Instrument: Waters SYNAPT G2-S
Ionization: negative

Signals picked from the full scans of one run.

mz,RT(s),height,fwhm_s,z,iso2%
347.136,264,6.2e2,5,-,-
303.054,264,4.1e2,21,-,-
393.158,264,3.8e2,8,-,-
510.045,264,3.8e2,22,-,-
270.135,266,4.8e3,5,1,-
385.151,266,3.2e3,7,1,-
459.095,266,2.4e3,6,1,-
284.150,266,1.4e3,5,-,-
199.097,266,1.3e3,10,-,-
155.107,266,1.1e3,6,-,-
405.178,266,1.0e3,6,-,-
309.063,266,8.5e2,6,-,-
453.961,266,5.7e2,10,-,-
292.117,266,5.3e2,6,-,-
193.035,266,4.8e2,7,-,-
380.176,267,2.2e3,11,1,-
485.167,267,1.9e3,5,-,-
208.053,267,7.1e2,22,-,-
489.068,267,6.2e2,6,-,-
271.192,267,5.4e2,4,-,-
273.076,267,5.0e2,8,-,-
462.968,267,4.5e2,11,-,-
197.060,267,4.3e2,24,-,-
690.011,267,4.1e2,17,1,-
364.019,267,4.1e2,24,-,-
337.006,267,4.1e2,27,-,-
507.151,267,3.8e2,12,-,-
449.110,268,3.1e3,4,1,-
321.156,268,2.7e3,6,-,-
225.055,268,1.5e3,28,-,-
223.040,268,1.3e3,26,-,-
327.110,268,1.2e3,6,-,-
245.140,268,1.1e3,5,-,-
337.019,268,9.0e2,20,-,-
327.088,268,6.3e2,4,-,-
236.093,268,5.4e2,20,-,-
409.209,268,5.1e2,7,-,-
277.166,268,4.9e2,7,-,-
454.954,268,4.2e2,24,-,-
465.198,268,3.6e2,4,-,-
325.166,268,3.6e2,7,-,-
256.120,268,3.5e2,4,-,-
452.958,269,2.6e3,23,-,-
195.045,269,1.0e3,24,-,-
529.136,269,8.1e2,6,-,-
265.145,269,6.7e2,5,-,-
306.139,269,6.7e2,4,-,-
223.098,269,6.2e2,4,-,-
401.146,269,6.1e2,4,-,-
511.055,269,4.1e2,37,-,-
333.671,269,3.7e2,21,-,-
435.225,270,2.6e3,5,-,-
433.209,270,1.3e3,5,1,-
515.088,270,1.3e3,11,-,-
209.061,270,1.1e3,26,-,-
689.007,270,9.0e2,14,-,-
231.123,270,4.9e2,14,-,-
223.062,270,4.4e2,10,-,-
400.995,270,4.1e2,11,-,-
333.083,270,3.5e2,13,-,-
333.611,270,3.5e2,24,-,-
203.129,271,4.2e3,4,1,-
230.140,271,1.4e3,4,-,-
425.146,271,1.3e3,7,-,-
283.119,271,1.2e3,5,-,-
185.119,271,1.1e3,6,-,-
285.172,271,9.5e2,5,-,-
373.149,271,9.1e2,5,-,-
656.300,271,8.8e2,6,2,-
174.956,271,7.3e2,27,-,-
194.045,271,7.1e2,4,-,-
150.056,271,6.3e2,5,-,-
333.661,271,4.1e2,9,-,-
395.173,271,3.9e2,5,-,-
323.081,271,3.9e2,9,-,-
241.145,272,8.8e2,4,-,-
633.297,272,4.8e2,6,-,-
333.519,272,4.2e2,3,-,-
454.973,272,3.9e2,29,-,-
273.171,273,1.1e3,8,-,-
237.124,273,8.5e2,6,-,-
405.177,273,6.6e2,4,-,-
399.087,273,6.6e2,4,-,-
337.129,273,6.0e2,8,-,-
418.208,273,5.9e2,4,-,-
196.050,273,3.7e2,4,-,-
516.091,273,3.6e2,11,-,-
177.001,274,1.5e3,4,-,-
297.041,274,1.1e3,5,-,-
450.077,274,8.6e2,5,-,-
134.894,274,5.3e2,12,-,-
252.043,274,4.5e2,24,-,-
251.096,274,3.6e2,25,-,-
221.081,274,3.4e2,9,-,-
336.144,275,4.6e3,5,-,-
198.113,275,3.3e3,6,-,-
243.124,275,2.3e3,11,-,-
473.075,275,1.9e3,9,-,-
155.108,275,1.9e3,5,-,-
624.155,275,1.6e3,5,1,-
679.250,275,1.5e3,5,-,-
368.082,275,1.3e3,5,-,-
398.114,275,1.2e3,6,-,-
419.037,275,1.1e3,5,-,-
404.079,275,1.0e3,5,1,-
502.039,275,9.2e2,5,-,-
427.198,275,7.3e2,8,-,-
413.080,275,7.0e2,5,-,-
201.113,275,6.0e2,8,-,-
271.062,275,4.6e2,25,-,-
368.119,275,4.1e2,22,-,-
285.077,275,3.4e2,14,-,-
477.259,277,4.9e3,4,-,-
387.166,277,4.8e3,5,1,-
224.048,277,1.3e3,27,-,-
403.162,277,1.2e3,6,-,-
433.116,277,8.4e2,5,-,-
357.121,277,6.9e2,5,-,-
508.223,277,6.5e2,11,-,-
507.117,277,4.4e2,6,-,-
509.224,277,3.7e2,9,-,-
351.018,278,3.8e3,26,1,-
383.172,278,2.6e3,6,-,-
431.193,278,2.4e3,6,1,-
505.100,278,2.3e3,6,-,-
329.067,278,1.3e3,6,-,-
319.139,278,1.1e3,5,-,-
509.041,278,1.0e3,46,-,-
365.033,278,9.1e2,19,1,-
551.272,278,8.9e2,5,-,-
267.124,278,8.8e2,7,-,-
215.002,278,6.6e2,37,-,-
373.187,278,6.1e2,7,-,-
171.103,278,6.1e2,7,-,-
305.012,278,4.1e2,4,-,-
363.165,278,3.7e2,10,-,-
142.123,279,3.7e3,4,-,-
542.113,279,2.0e3,4,1,-
509.150,279,2.0e3,4,1,-
254.101,279,1.8e3,9,-,-
286.039,279,1.4e3,6,-,-
262.112,279,1.2e3,12,-,-
457.187,279,1.2e3,4,-,-
368.034,279,1.1e3,4,-,-
336.994,279,1.1e3,5,-,-
515.165,279,1.0e3,7,-,-
346.956,279,8.6e2,5,-,-
411.192,279,8.3e2,4,-,-
348.954,279,8.1e2,6,-,-
419.997,279,7.4e2,5,-,-
376.144,279,6.6e2,25,-,-
577.122,279,6.1e2,13,-,-
331.037,279,5.1e2,5,-,-
218.979,279,4.2e2,17,-,-
313.166,279,3.3e2,19,-,-
435.225,280,2.9e3,4,1,-
316.072,280,1.2e3,5,-,-
365.015,280,6.7e2,17,-,-
533.194,280,3.5e2,4,-,-
395.166,281,2.1e3,5,-,-
387.201,281,6.2e2,8,-,-
260.873,281,4.6e2,8,-,-
441.181,281,4.2e2,7,-,-
358.841,281,3.4e2,36,-,-
254.140,282,2.4e3,5,-,-
285.172,282,1.1e3,5,-,-
461.203,282,6.0e2,4,-,-
295.128,282,5.8e2,6,-,-
179.071,282,4.4e2,5,-,-
393.156,282,3.9e2,13,-,-
419.099,283,2.1e3,5,-,-
433.207,283,1.3e3,9,1,-
543.045,283,3.4e2,29,-,-
263.129,284,5.0e3,6,-,-
219.139,284,1.7e3,4,-,-
475.090,284,1.4e3,7,1,-
331.117,284,8.4e2,4,-,-
367.015,284,5.8e2,34,-,-
335.149,284,4.7e2,5,-,-
345.229,284,3.6e2,4,-,-
497.074,284,3.5e2,5,-,-
419.136,284,3.5e2,11,-,-
245.140,284,3.4e2,7,-,-
165.093,284,3.4e2,4,-,-
563.180,285,2.3e3,5,1,-
381.065,285,6.5e2,5,-,-
387.203,286,3.3e3,6,1,-
514.236,286,2.5e3,9,1,7
243.103,286,2.1e3,5,-,-
389.146,286,1.7e3,6,1,8
247.059,286,1.6e3,6,-,-
282.136,286,1.3e3,6,-,-
199.098,286,1.1e3,11,-,-
305.023,286,1.1e3,4,-,-
184.098,286,9.5e2,5,-,-
137.097,286,7.6e2,4,-,-
217.124,286,5.9e2,5,-,-
181.088,286,5.5e2,6,-,-
240.043,286,4.7e2,20,-,-
329.101,286,4.6e2,5,-,-
207.067,286,3.5e2,11,-,-
361.151,288,3.8e3,5,1,-
260.096,288,1.6e3,32,-,-
383.172,288,1.3e3,6,-,-
515.238,288,7.5e2,8,-,-
238.109,288,6.3e2,5,-,-
525.272,288,6.2e2,6,-,-
612.204,288,5.4e2,9,-,-
256.156,288,5.3e2,6,-,-
278.880,288,5.2e2,46,-,-
251.097,288,4.0e2,9,-,-
357.004,288,3.6e2,10,-,-
198.114,289,2.4e3,6,1,-
363.167,289,2.1e3,5,-,-
375.167,289,4.5e2,10,-,-
857.182,289,4.1e2,30,-,-
265.145,290,9.2e2,6,-,-
292.996,290,7.2e2,24,-,-
334.133,290,4.5e2,36,-,-
258.172,290,3.3e2,4,-,-
283.062,291,4.3e3,30,1,-
361.188,291,2.8e3,5,-,-
292.004,291,1.2e3,19,-,-
405.178,291,7.4e2,5,-,-
254.856,291,4.5e2,7,-,-
200.130,291,3.9e2,4,-,-
303.218,291,3.3e2,4,-,-
347.172,292,3.6e3,4,1,-
211.043,292,3.3e3,31,1,-
364.022,292,2.2e3,33,-,-
385.188,292,1.8e3,9,1,-
343.087,292,8.5e2,4,-,-
459.095,292,7.2e2,6,-,-
253.144,292,5.1e2,9,-,-
260.874,292,5.1e2,12,-,-
316.122,292,3.7e2,5,-,-
377.197,293,3.1e3,5,1,-
268.038,293,1.6e3,32,-,-
262.112,293,1.0e3,14,-,-
306.062,293,6.7e2,4,-,-
473.147,293,5.2e2,4,-,-
431.228,293,4.9e2,15,-,-
497.148,293,4.1e2,5,-,-
186.114,294,4.0e3,5,1,-
359.118,294,3.0e3,5,1,-
586.129,294,1.7e3,3,-,-
321.156,294,1.1e3,9,-,-
267.160,294,7.0e2,4,-,-
421.116,294,5.7e2,11,-,-
608.111,294,5.5e2,5,-,-
204.983,294,5.0e2,9,-,-
301.149,294,4.5e2,5,-,-
254.140,294,4.0e2,10,-,-
457.155,295,1.0e3,7,-,-
365.019,295,9.6e2,18,-,-
284.151,295,7.7e2,5,-,-
210.077,295,7.5e2,7,-,-
347.208,295,7.3e2,7,-,-
290.106,295,4.3e2,10,-,-
242.138,295,4.3e2,7,-,-
336.860,295,3.8e2,50,-,-
374.140,295,3.8e2,3,-,-
471.157,295,3.8e2,8,-,-
433.209,296,5.7e3,5,1,-
411.168,296,1.0e3,5,-,-
439.161,296,9.7e2,6,-,-
275.129,296,5.2e2,6,-,-
419.193,296,4.8e2,8,-,-
629.053,296,4.1e2,5,-,-
403.200,296,3.9e2,4,-,-
513.235,296,3.6e2,5,-,-
769.366,297,2.8e3,5,-,-
456.159,297,2.6e3,14,1,-
323.162,297,1.9e3,6,-,-
381.102,297,1.8e3,14,1,-
509.108,297,1.3e3,6,-,-
515.120,297,1.2e3,6,1,-
391.198,297,1.2e3,5,-,-
457.142,297,1.2e3,5,-,-
524.068,297,1.1e3,5,1,-
409.164,297,1.1e3,5,-,-
473.112,297,9.0e2,5,-,-
555.109,297,8.0e2,7,-,-
242.140,297,7.4e2,6,-,-
613.087,297,6.8e2,7,-,-
179.056,297,5.8e2,5,-,-
315.101,297,4.4e2,9,-,-
553.103,297,4.4e2,10,-,-
553.156,297,4.3e2,9,-,-
200.011,297,3.9e2,43,-,-
263.129,299,5.5e3,6,1,-
425.183,299,5.4e3,6,1,-
395.170,299,4.8e2,10,-,-
261.008,299,4.7e2,20,-,-
607.132,299,4.0e2,23,-,-
372.148,299,3.9e2,8,-,-
389.125,299,3.3e2,5,-,-
219.139,300,1.1e3,5,-,-
308.112,300,6.0e2,3,-,-
429.178,300,5.5e2,9,-,-
204.066,300,5.4e2,10,-,-
383.043,300,4.3e2,3,-,-
218.906,300,4.1e2,28,-,-
332.013,300,3.3e2,6,-,-
229.144,300,3.3e2,12,-,-
461.074,301,1.3e3,9,-,-
273.171,301,1.0e3,9,-,-
444.189,301,9.8e2,4,-,-
266.140,301,6.0e2,6,-,-
199.134,301,4.1e2,7,-,-
553.106,301,3.9e2,8,-,-
363.074,301,3.8e2,12,-,-
361.151,302,4.2e3,5,1,7
243.124,302,4.0e3,5,1,-
429.213,302,1.2e3,8,-,-
319.047,302,9.8e2,5,-,-
265.105,302,6.4e2,6,-,-
349.977,302,5.9e2,4,-,-
255.061,302,4.1e2,4,-,-
183.102,302,4.0e2,4,-,-
357.007,302,3.6e2,17,-,-
369.155,302,3.3e2,6,-,-
199.098,303,3.4e3,5,1,-
221.079,303,2.9e3,5,1,-
223.061,303,2.8e3,6,1,-
443.067,303,1.9e3,6,-,-
391.105,303,1.1e3,5,-,-
417.214,303,8.3e2,6,1,-
483.105,303,6.5e2,6,-,-
341.029,303,6.5e2,5,-,-
245.044,303,6.3e2,4,-,-
237.053,303,6.0e2,5,-,-
431.194,303,5.9e2,5,-,-
179.072,303,5.9e2,4,-,-
507.152,303,5.9e2,5,-,-
385.151,303,5.2e2,5,-,-
137.096,303,5.1e2,6,-,-
246.077,303,4.9e2,3,-,-
135.081,303,4.2e2,4,-,-
443.194,303,3.9e2,6,-,-
511.058,303,3.7e2,7,-,-
268.155,304,3.1e3,5,1,-
385.188,304,2.8e3,5,1,-
457.079,304,7.9e2,4,-,-
186.113,304,6.1e2,6,-,-
215.108,305,3.1e3,6,-,-
381.229,305,1.0e3,4,-,-
379.048,305,9.9e2,4,-,-
229.018,305,6.4e2,33,-,-
363.203,305,6.3e2,4,-,-
232.995,305,5.2e2,24,-,-
486.182,305,4.9e2,20,-,-
759.254,305,4.5e2,6,-,-
241.883,305,4.3e2,45,-,-
245.118,306,1.8e3,4,-,-
227.108,306,1.6e3,4,-,-
327.087,306,9.0e2,5,-,-
425.147,306,6.1e2,8,-,-
284.150,307,3.1e3,5,-,-
409.149,307,1.2e3,5,-,-
347.186,307,1.1e3,5,-,-
507.117,307,9.5e2,5,-,-
254.857,307,7.1e2,29,-,-
359.172,307,6.8e2,5,-,-
257.140,307,4.3e2,6,-,-
432.223,307,4.0e2,11,-,-
256.156,308,3.9e3,6,1,-
323.136,308,1.4e3,5,1,-
393.160,308,8.2e2,12,-,-
248.900,308,7.1e2,18,-,-
257.820,308,6.9e2,18,-,-
285.134,308,6.4e2,7,-,-
286.168,308,6.1e2,8,-,-
373.097,308,5.5e2,6,-,-
226.918,308,4.2e2,12,-,-
364.998,309,1.3e3,33,1,-
288.182,309,1.2e3,6,-,-
320.154,309,1.0e3,5,-,-
525.272,309,8.1e2,5,-,-
152.917,309,4.7e2,48,-,-
219.846,311,1.3e3,20,-,-
521.131,311,8.6e2,5,-,-
427.198,311,7.8e2,6,1,-
386.089,311,6.6e2,7,-,-
334.131,311,5.8e2,11,-,-
306.135,311,5.2e2,6,-,-
266.140,312,5.0e3,6,1,-
347.209,312,7.7e2,4,-,-
201.113,312,4.8e2,8,-,-
553.100,312,4.7e2,8,-,-
439.159,312,4.6e2,4,-,-
345.156,312,4.1e2,8,-,-
265.145,313,1.9e3,9,-,-
180.912,313,1.7e3,62,-,-
553.193,313,1.0e3,4,1,-
255.822,313,6.0e2,36,-,-
381.156,313,3.8e2,4,-,-
379.144,314,2.7e3,8,-,-
787.269,314,1.7e3,6,-,-
285.040,314,9.6e2,22,-,-
